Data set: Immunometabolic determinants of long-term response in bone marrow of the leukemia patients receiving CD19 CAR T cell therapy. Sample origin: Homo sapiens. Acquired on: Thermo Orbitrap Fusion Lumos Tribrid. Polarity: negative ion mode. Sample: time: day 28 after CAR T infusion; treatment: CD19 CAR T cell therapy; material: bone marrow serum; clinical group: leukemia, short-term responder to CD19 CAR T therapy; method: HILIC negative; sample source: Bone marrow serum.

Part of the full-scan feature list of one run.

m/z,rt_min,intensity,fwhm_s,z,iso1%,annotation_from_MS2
157.0419,1.56,2.1e6,5,1,6,
129.0307,1.57,2.5e6,3,1,5,C4H5N2O3-
391.2856,1.58,6.7e6,7,1,27,
211.0836,1.60,7.2e6,8,1,8,C8H11N4O3-
157.0870,1.60,1.8e6,6,1,10,C8H13O3-
187.1340,1.60,1.4e6,6,1,10,C10H19O3-
112.9856,1.61,1.0e7,10,-,-,
185.0932,1.65,3.2e6,5,1,9,C8H13N2O3-
174.0560,1.69,1.4e6,7,1,11,
116.9287,1.70,7.3e6,2,-,-,
159.1027,1.71,2.0e6,10,1,10,
158.0612,1.75,1.9e6,16,1,12,
310.0504,1.77,3.7e7,8,1,13,C12H12N3O5S-
198.0231,1.77,2.0e6,9,1,9,C8H8NO3S-
257.1758,1.77,1.9e6,9,1,15,
373.0461,1.77,1.4e6,8,-,-,C12H13N4O8S-
173.0368,1.82,1.1e7,6,1,7,C6H6FN2O3-
319.1916,1.82,1.8e6,6,1,20,
241.0870,1.83,3.3e7,7,1,17,
112.9856,1.83,1.1e7,18,-,-,
129.0107,1.83,4.2e6,6,1,4,C4H3FN2O2 [M-H]-
144.0455,1.83,3.8e6,27,-,-,Indole-3-carboxaldehyde; C9H7NO [M-H]-
157.0419,1.86,3.0e6,7,1,6,
151.0513,1.89,3.3e6,9,1,8,C7H7N2O2-
211.0723,1.89,2.1e6,9,1,10,C9H11N2O4-
211.0473,1.92,1.6e6,6,1,8,
165.0557,1.95,6.0e6,7,1,10,C9H9O3-
121.0295,1.96,1.6e6,31,1,11,
268.1271,1.97,1.6e6,9,1,11,
223.1340,1.98,1.5e6,9,-,-,
267.1237,2.01,1.1e7,9,-,-,C14H19O5-
129.0556,2.02,6.3e7,17,1,0,
222.9918,2.02,5.8e6,13,1,7,C6H7O7S-
130.0589,2.03,4.3e6,17,1,2,
281.1007,2.04,1.3e6,11,1,14,
116.9287,2.05,1.1e7,2,-,-,
129.0599,2.06,1.4e6,16,-,-,
112.9859,2.20,1.2e7,2,-,-,
115.0400,2.22,1.7e7,13,-,-,
80.9168,2.23,4.3e6,3,-,-,
78.9191,2.23,3.6e6,2,-,-,
134.8946,2.25,1.8e6,14,-,-,
78.9191,2.26,7.9e6,3,-,-,
78.9188,2.28,1.5e7,5,-,-,
112.9856,2.28,1.2e7,5,-,-,
159.9392,2.28,1.5e6,70,1,13,
158.9391,2.29,1.3e7,70,1,2,
117.9286,2.29,1.8e6,51,1,8,
287.9943,2.30,2.1e7,246,-,-,
116.9285,2.30,1.6e7,29,-,-,
112.9859,2.30,1.2e7,2,-,-,
293.1759,2.30,7.4e6,18,-,-,C17H25O4-
554.3468,2.30,3.2e6,26,1,27,
283.0248,2.30,2.9e6,8,1,18,
339.2000,2.30,2.7e6,21,-,-,
311.1687,2.31,7.0e6,21,1,19,C17H27O3S-
325.1844,2.31,5.7e6,21,1,19,
284.2676,2.31,1.8e6,18,1,11,
89.0244,2.32,4.9e6,26,-,-,C3H5O3-
297.1530,2.33,2.8e6,21,-,-,C16H25O3S-
283.2642,2.34,8.9e6,18,-,-,
236.1055,2.34,2.1e6,18,1,14,
242.1762,2.34,1.7e6,17,1,15,
221.1547,2.34,1.6e6,21,-,-,C14H21O2-
294.1793,2.34,1.4e6,17,1,10,
80.9170,2.34,3.2e7,2,-,-,
115.0402,2.34,2.9e7,2,1,6,
224.0619,2.34,6.7e6,13,2,23,
165.0418,2.35,2.7e7,11,1,6,
80.9167,2.36,4.9e7,3,-,-,
115.0400,2.36,3.1e7,17,-,-,C5H7O3-
229.1445,2.39,4.1e6,10,1,13,C12H21O4-
221.0667,2.44,1.1e7,12,1,9,C8H13O7-
78.9188,2.46,5.3e7,18,-,-,
202.0510,2.46,1.7e6,32,-,-,
80.9167,2.47,5.8e7,11,-,-,
180.8421,2.52,6.6e6,11,-,-,
239.0926,2.53,1.9e6,17,1,14,C12H15O5-
116.9287,2.54,8.3e6,2,-,-,
240.9717,2.54,2.8e6,8,1,7,
178.8442,2.54,6.3e6,11,-,-,
80.9167,2.57,3.8e7,6,-,-,
116.9287,2.61,8.0e6,2,-,-,
89.0244,2.63,3.7e6,11,-,-,C3H5O3-
116.9285,2.68,8.5e6,24,-,-,
80.9170,2.73,7.0e6,2,-,-,
89.0244,2.76,4.3e6,23,-,-,C3H5O3-
131.0713,2.81,2.1e6,34,1,7,C6H11O3-
112.9858,2.82,1.1e7,2,-,-,
135.0662,2.82,3.1e6,13,1,5,C5H11O4-
113.0244,2.82,3.1e6,59,-,-,
131.0350,2.82,2.2e6,37,-,-,
197.0680,2.83,2.3e6,46,-,-,C7H9N4O3-
195.0874,2.84,2.1e6,13,1,7,C7H15O6-
288.9957,2.95,3.3e6,241,-,-,
205.0440,3.03,1.7e6,44,-,-,
89.0244,3.06,4.2e6,12,-,-,C3H5O3-
165.0557,3.11,1.9e6,26,-,-,3-phenyllactic acid; C9H10O3 [M-H]-
89.0246,3.29,3.5e6,2,-,-,C3H5O3-
116.9285,3.31,6.5e6,5,-,-,
117.0557,3.34,3.2e6,3,-,-,
116.9285,3.37,7.4e6,4,-,-,
116.9286,3.40,7.4e6,2,-,-,
101.0244,3.41,2.8e6,33,1,5,C4H5O3-
116.9287,3.45,7.9e6,2,-,-,
226.9964,3.53,1.3e6,20,1,7,C6H8ClO7-
258.9917,3.54,1.3e6,21,-,-,C9H7O7S-
112.9856,3.56,1.1e7,5,-,-,
116.9287,3.56,7.9e6,3,-,-,
225.0630,3.57,1.6e6,17,-,-,
112.9858,3.60,1.1e7,3,-,-,
116.9287,3.64,8.9e6,2,-,-,
112.9858,3.67,1.1e7,2,-,-,
116.9285,3.69,9.4e6,5,1,1,
116.9285,3.73,9.3e6,4,-,-,
245.0125,3.79,1.5e6,22,1,11,3-(3-Hydroxyphenyl)propionic acid sulfate; C9H10O6S [M-H]-
112.9858,3.83,1.1e7,2,-,-,
116.9285,3.84,9.0e6,66,-,-,
122.0840,3.87,2.8e6,41,-,-,
112.0516,3.88,2.6e6,3,-,-,
87.0088,3.93,3.4e6,4,-,-,C3H3O3-
87.0087,3.99,5.5e6,6,-,-,C3H3O3-
117.0556,4.03,2.0e7,31,1,6,C5H9O3-
87.0087,4.15,1.1e7,9,-,-,C3H3O3-
243.0622,4.23,1.4e7,18,1,10,C9H11N2O6-
306.0580,4.25,1.6e6,18,-,-,C9H12N3O9-
122.9757,4.25,1.5e6,109,-,-,C2H3O4S-
279.0384,4.26,2.2e6,18,1,12,
112.0516,4.27,4.4e7,22,1,5,
112.9855,4.27,1.2e7,22,-,-,
331.0784,4.28,6.0e6,14,1,12,
245.0778,4.28,4.9e6,19,-,-,
333.0941,4.34,1.6e6,15,1,15,
135.0312,4.44,1.5e7,19,-,-,C5H3N4O-
112.9856,4.44,1.2e7,4,-,-,
112.9856,4.50,1.1e7,5,-,-,
204.0665,4.53,3.0e6,31,-,-,Indolelactic acid; C11H11NO3 [M-H]-
89.0246,4.55,3.1e6,2,-,-,C3H5O3-
112.9856,4.56,1.2e7,16,-,-,
87.0087,4.66,2.9e7,40,1,4,C3H3O3-
255.9681,4.72,1.5e6,38,1,11,
582.3421,4.77,2.8e6,28,-,-,
112.9856,4.83,1.1e7,6,-,-,
141.0169,4.95,1.8e6,135,1,5,C4H6NaO4-
112.9856,4.96,1.0e7,13,-,-,
582.3779,5.00,4.4e6,26,1,29,LPC 18:0; C26H54NO7P [M+CH3COO]-
112.9857,5.10,8.9e6,2,-,-,
73.0295,5.12,1.9e6,51,1,4,
580.3623,5.21,4.8e6,24,1,30,C28H55NO9P-
578.3469,5.24,5.6e6,6,1,29,
504.3100,5.24,1.4e6,20,1,33,C25H47NO7P-
554.3464,5.26,2.9e7,16,1,28,
480.3098,5.26,8.9e6,20,1,25,C23H47NO7P-
311.1402,5.27,5.0e6,6,1,20,C18H19N2O3-
552.3315,5.29,1.7e6,9,1,27,
197.0680,5.31,1.0e7,10,1,8,5-Acetylamino-6-amino-3-methyluracil; C7H10N4O3 [M-H]-
500.2787,5.33,2.0e6,8,1,31,
199.0379,5.37,1.5e6,7,1,7,
476.2786,5.39,3.4e6,7,1,26,LPE 18:2; C23H44NO7P [M-H]-
163.0612,5.40,7.7e6,13,1,7,C6H11O5-
223.0823,5.42,3.7e7,13,1,9,
277.1557,5.43,1.9e6,5,1,17,
582.3777,5.45,1.9e7,4,1,32,
508.3409,5.45,4.9e6,3,1,28,C25H51NO7P-
602.3473,5.45,4.9e6,4,1,33,
604.3622,5.46,2.1e6,4,1,28,
580.3621,5.47,1.5e7,5,1,31,C28H55NO9P-
506.3252,5.47,4.0e6,4,1,28,
568.3624,5.47,1.5e6,4,1,34,
578.3467,5.48,2.2e7,3,1,31,
504.3100,5.48,7.0e6,2,1,26,C25H47NO7P-
554.3465,5.49,9.7e7,3,1,30,
480.3098,5.49,3.4e7,3,1,25,
103.0402,5.49,1.0e7,3,-,-,C4H7O3-
267.1085,5.49,2.1e6,7,1,12,C10H19O8-
109.0407,5.50,2.2e6,27,-,-,C5H5N2O-
552.3314,5.51,5.6e6,3,1,28,
478.2942,5.52,3.8e6,3,1,23,LPE 18:1; C23H46NO7P [M-H]-
540.3313,5.52,1.7e6,4,1,25,
526.3154,5.54,3.0e6,2,1,26,
151.0261,5.55,4.6e6,6,1,6,
452.2787,5.55,2.3e6,3,1,24,
524.2786,5.56,3.5e6,2,1,28,LPE 22:6; C27H44NO7P [M-H]-
500.2785,5.57,1.1e7,2,1,27,
502.2934,5.57,1.4e6,2,1,28,
478.2939,5.58,8.7e6,2,1,24,LPE 18:1; C23H46NO7P [M-H]-
449.2549,5.58,1.3e6,3,-,-,
476.2785,5.60,1.8e7,2,1,25,LPE 18:2; C23H44NO7P [M-H]-
452.2786,5.61,7.1e6,2,1,22,
116.9285,5.62,3.0e6,7,-,-,
121.0295,5.63,1.4e6,9,1,9,
181.0506,5.64,1.9e6,7,1,9,C9H9O4-
216.0335,5.66,1.8e6,6,1,8,
103.0400,5.66,2.9e7,9,1,0,C4H7O3-
271.9994,5.66,1.4e6,11,-,-,
116.9285,5.69,2.9e6,10,-,-,
195.0523,5.73,1.1e7,6,1,7,C7H7N4O3-
224.0789,5.73,5.7e6,5,1,9,
222.0408,5.73,2.4e6,3,1,11,C10H8NO5-
379.0913,5.74,1.6e6,3,1,17,
178.0509,5.75,5.0e7,4,1,10,C9H8NO3-
134.0611,5.75,2.3e6,4,1,9,
277.9762,5.75,2.2e6,3,1,11,
448.3071,5.76,1.6e7,2,1,28,
89.0244,5.76,3.0e6,11,-,-,C3H5O3-
124.9914,5.78,1.4e6,5,-,-,
222.1347,5.81,1.7e6,3,1,9,
103.0401,5.85,8.9e6,3,-,-,C4H7O3-
116.9285,5.85,3.5e6,5,-,-,
92.9280,5.86,1.3e6,4,-,-,
181.0506,5.87,5.9e6,2,1,10,
124.9914,5.87,3.0e6,5,1,2,
197.8080,5.87,2.3e6,3,-,-,
195.8110,5.87,1.9e6,3,-,-,
134.8947,5.88,1.8e7,4,1,0,
89.0244,5.88,2.9e6,8,-,-,C3H5O3-
135.8947,5.88,1.8e6,4,1,9,
92.9281,5.88,1.4e6,2,-,-,
103.0403,5.89,2.8e6,2,-,-,C4H7O3-
309.1014,5.89,9.6e6,3,1,13,C12H21O7S-
512.1403,5.90,1.6e6,2,1,23,
339.1086,5.91,2.6e6,2,1,16,C16H19O8-
112.9858,5.92,2.0e6,2,-,-,
168.0302,5.96,3.2e6,3,1,7,N-(2-furoyl)glycine; C7H7NO4 [M-H]-
89.0246,5.99,2.8e6,2,-,-,C3H5O3-
170.0822,5.99,1.6e6,3,1,9,
309.1013,5.99,2.0e7,2,1,14,C12H21O7S-
89.0244,6.05,5.4e6,4,-,-,C3H5O3-
89.0244,6.10,8.3e6,5,1,0,C3H5O3-
112.9856,6.10,5.8e6,10,1,2,
116.9285,6.10,1.7e6,2,-,-,
428.0770,6.11,2.6e7,2,1,19,
182.0281,6.11,1.4e7,2,1,9,
311.0708,6.11,1.1e7,2,1,14,
158.9391,6.11,1.8e6,15,-,-,
263.1036,6.12,2.0e7,3,1,14,Phenylacetylglutamine; C13H16N2O4 [M-H]-
309.1014,6.15,1.6e7,2,1,13,C12H21O7S-
194.0459,6.17,9.8e6,3,1,10,C9H8NO4-
89.0244,6.19,6.7e6,5,-,-,C3H5O3-
428.0771,6.20,1.6e7,3,1,18,
263.1037,6.20,1.1e7,3,1,14,C13H15N2O4-
134.8947,6.21,3.4e7,15,1,0,
112.9860,6.21,4.3e6,2,-,-,
135.8947,6.21,3.9e6,15,1,6,
132.9003,6.21,1.7e6,15,-,-,
187.0379,6.25,2.0e6,6,1,5,
92.9280,6.25,1.6e6,8,-,-,
92.9279,6.28,1.6e6,12,-,-,
153.8686,6.28,1.4e6,13,-,-,
195.8110,6.29,2.8e6,16,-,-,
116.9285,6.30,4.9e6,27,-,-,
194.0459,6.31,1.4e6,3,1,9,C9H8NO4-
243.0622,6.33,1.6e7,3,1,9,Pseudouridine; C9H12N2O6 [M-H]-
153.0306,6.33,1.6e6,3,1,6,C6H5N2O3-
90.0276,6.34,7.0e6,2,1,2,
197.8080,6.34,3.4e6,21,-,-,
199.8050,6.34,1.6e6,17,-,-,
89.0242,6.35,2.6e8,4,1,0,C3H5O3-
90.0273,6.36,1.1e7,3,1,1,
243.9680,6.36,3.3e6,5,1,10,
187.0419,6.36,3.1e6,4,1,6,
89.0244,6.37,2.4e8,2,1,0,C3H5O3-
400.0963,6.39,2.7e6,5,1,17,C16H16F2N3O7-
90.0275,6.40,5.5e6,3,-,-,
90.0278,6.47,1.5e6,3,-,-,
218.1033,6.49,6.9e6,3,1,10,pantothenic acid; C9H17NO5 [M-H]-
130.0510,6.51,2.5e6,3,1,5,C5H8NO3-
165.0749,6.52,2.2e7,5,1,8,
164.0717,6.52,1.8e7,5,-,-,
287.9942,6.52,4.2e6,22,1,13,
203.0825,6.53,3.5e6,4,1,12,Tryptophan; C11H12N2O2 [M-H]-
189.0405,6.53,3.9e6,4,1,7,
89.0244,6.54,3.0e7,7,-,-,C3H5O3-
119.0349,6.54,2.5e6,5,1,5,
158.9391,6.55,1.7e6,13,1,2,
215.0327,6.56,8.8e6,6,1,7,
186.0772,6.58,1.4e6,3,1,8,C8H12NO4-
201.0881,6.59,2.5e6,3,1,6,
197.0819,6.59,2.1e6,3,1,8,C10H13O4-
130.0873,6.60,1.0e7,6,1,7,C6H12NO2-
103.0037,6.61,4.5e6,2,1,3,
104.0099,6.61,2.0e6,3,1,3,
89.0245,6.66,1.8e7,2,1,0,C3H5O3-
130.0873,6.76,5.2e6,4,1,7,C6H12NO2-
130.0873,6.79,4.8e6,3,1,8,C6H12NO2-
112.9857,6.82,5.7e6,2,-,-,
156.9908,6.88,1.3e8,5,1,4,
352.9450,6.88,1.4e7,4,1,9,
450.9222,6.88,7.6e6,4,1,10,
254.9679,6.88,5.7e6,5,1,7,
548.8997,6.88,1.9e6,4,1,14,
112.9858,6.98,5.5e6,2,-,-,
148.0438,6.98,1.8e6,4,-,-,
112.9858,7.07,5.7e6,2,-,-,
116.9285,7.08,1.7e6,12,-,-,
112.9856,7.09,6.6e6,12,1,2,
217.0482,7.11,2.5e6,7,1,7,
133.0506,7.13,1.6e6,7,1,5,C5H9O4-
116.0353,7.15,1.5e6,3,1,4,
126.0196,7.19,1.4e6,6,1,5,C5H4NO3-
217.0297,7.20,5.3e6,8,-,-,
116.0716,7.20,1.8e6,2,-,-,
287.9942,7.21,3.7e6,8,1,13,
146.0822,7.22,3.5e6,4,1,6,C6H12NO3-
89.0244,7.23,2.2e7,5,1,0,C3H5O3-
215.0327,7.23,1.6e7,8,-,-,
242.0518,7.23,2.9e6,8,1,6,C6H12NO9-
269.0878,7.23,2.2e6,6,1,11,C9H17O9-
119.0349,7.25,4.5e6,10,1,5,
124.1218,7.26,4.6e7,5,1,6,
179.0561,7.26,2.0e7,13,1,7,
304.1853,7.26,9.6e6,4,1,12,
116.0717,7.26,8.4e6,5,1,6,C5H10NO2-
113.0244,7.26,8.0e6,9,1,5,
101.0244,7.26,5.5e6,5,1,4,C4H5O3-
143.0349,7.26,5.0e6,5,1,7,
161.0456,7.26,4.5e6,13,1,7,
181.0717,7.26,4.1e6,3,1,7,
71.0138,7.26,3.2e6,8,1,4,
131.0349,7.26,1.7e6,5,1,5,
296.1351,7.26,1.6e6,4,1,12,C11H22NO8-
87.0088,7.26,1.3e6,9,1,4,C3H3O3-
89.0244,7.28,2.0e7,10,-,-,C3H5O3-
206.1249,7.28,1.2e7,3,1,7,
370.1312,7.28,2.4e6,3,1,11,
198.0747,7.28,1.5e6,3,-,-,
288.1280,7.29,2.2e6,3,1,10,
452.1346,7.29,1.9e6,3,1,12,
239.0773,7.30,3.5e6,13,1,10,C8H15O8-
101.0244,7.30,2.8e6,4,-,-,
321.0803,7.30,1.6e6,10,1,14,
171.0275,7.31,2.5e6,8,-,-,
141.0223,7.33,1.2e7,3,-,-,
127.0013,7.34,2.7e6,7,-,-,
291.0076,7.34,1.5e6,6,-,-,
373.0105,7.34,1.4e6,6,-,-,
551.0325,7.35,4.3e7,5,1,16,
633.0362,7.35,1.9e7,5,1,19,
715.0393,7.35,9.4e6,5,1,20,
182.0320,7.35,6.8e6,2,-,-,C5H4N5O3-
141.0168,7.36,6.5e8,7,1,4,
305.0231,7.36,2.2e8,6,1,9,
387.0261,7.36,1.8e8,6,1,11,
223.0200,7.36,9.5e7,7,1,7,
469.0293,7.36,9.3e7,6,1,13,
797.0423,7.36,2.4e6,5,1,24,
124.0074,7.37,4.2e6,2,-,-,C2H7NO3S [M-H]-
206.0104,7.37,1.5e6,2,-,-,
119.0350,7.38,3.2e6,5,-,-,
71.0138,7.39,2.0e6,3,-,-,
101.0244,7.40,2.6e6,6,-,-,C4H5O3-
124.1219,7.41,2.8e6,8,-,-,
141.0245,7.42,2.6e6,10,-,-,
326.0882,7.47,2.1e7,3,1,14,Acetaminophen glucuronide; C14H17NO8 [M-H]-
348.0701,7.47,9.1e6,4,1,14,
128.0353,7.47,2.5e6,4,1,5,C5H6NO3-
121.0443,7.49,9.3e7,2,1,5,
77.0546,7.49,9.3e6,2,1,3,
265.0780,7.49,6.2e6,2,-,-,
225.0294,7.49,5.1e6,3,1,6,
203.0475,7.49,2.7e6,3,1,7,
309.0420,7.49,2.1e6,2,-,-,
120.0383,7.49,1.9e6,2,-,-,
102.0276,7.49,1.7e6,2,-,-,
287.0600,7.49,1.5e6,2,-,-,
117.0194,7.49,1.3e6,2,1,9,C4H5O4-
307.0325,7.50,2.4e6,3,1,12,
89.0244,7.52,6.9e6,14,-,-,C3H5O3-
387.0262,7.53,8.5e6,5,1,11,
119.0170,7.53,1.3e6,3,-,-,
469.0295,7.54,3.6e6,5,1,13,
112.9858,7.54,2.9e6,2,-,-,
551.0329,7.54,1.7e6,4,1,14,
221.0307,7.57,2.2e6,5,1,4,
119.0170,7.57,1.5e6,5,-,-,
121.0444,7.59,2.0e7,2,1,4,
225.0294,7.59,2.8e6,3,1,7,
77.0546,7.59,2.0e6,2,-,-,
307.0325,7.59,1.6e6,3,1,11,
117.0193,7.60,1.8e6,2,1,5,C4H5O4-
124.1219,7.68,1.6e6,10,-,-,
89.0246,7.71,6.1e6,2,-,-,C3H5O3-
112.9855,7.74,4.8e6,2,-,-,
89.0246,7.93,6.2e6,3,-,-,C3H5O3-
149.0455,7.93,1.3e6,7,1,6,
130.0509,7.95,3.6e6,4,1,5,C5H8NO3-
146.0822,7.95,1.6e6,4,1,7,C6H12NO3-
220.1190,7.96,2.0e6,4,1,9,
88.0404,7.97,1.7e7,4,1,0,C3H6NO2-
287.9942,7.97,2.4e6,6,1,14,
119.0170,7.97,2.3e6,5,1,4,
170.0435,7.98,2.1e6,5,1,6,
89.0243,7.99,7.4e6,7,1,3,C3H5O3-
172.9579,7.99,2.6e6,14,-,-,
212.0652,8.02,1.4e6,4,1,6,
112.9856,8.03,6.2e6,11,-,-,
118.0509,8.17,1.0e7,3,-,-,
200.0540,8.17,1.7e6,7,1,6,
259.0911,8.18,3.6e6,4,1,9,
118.0509,8.19,1.2e7,3,1,0,C4H8NO3-
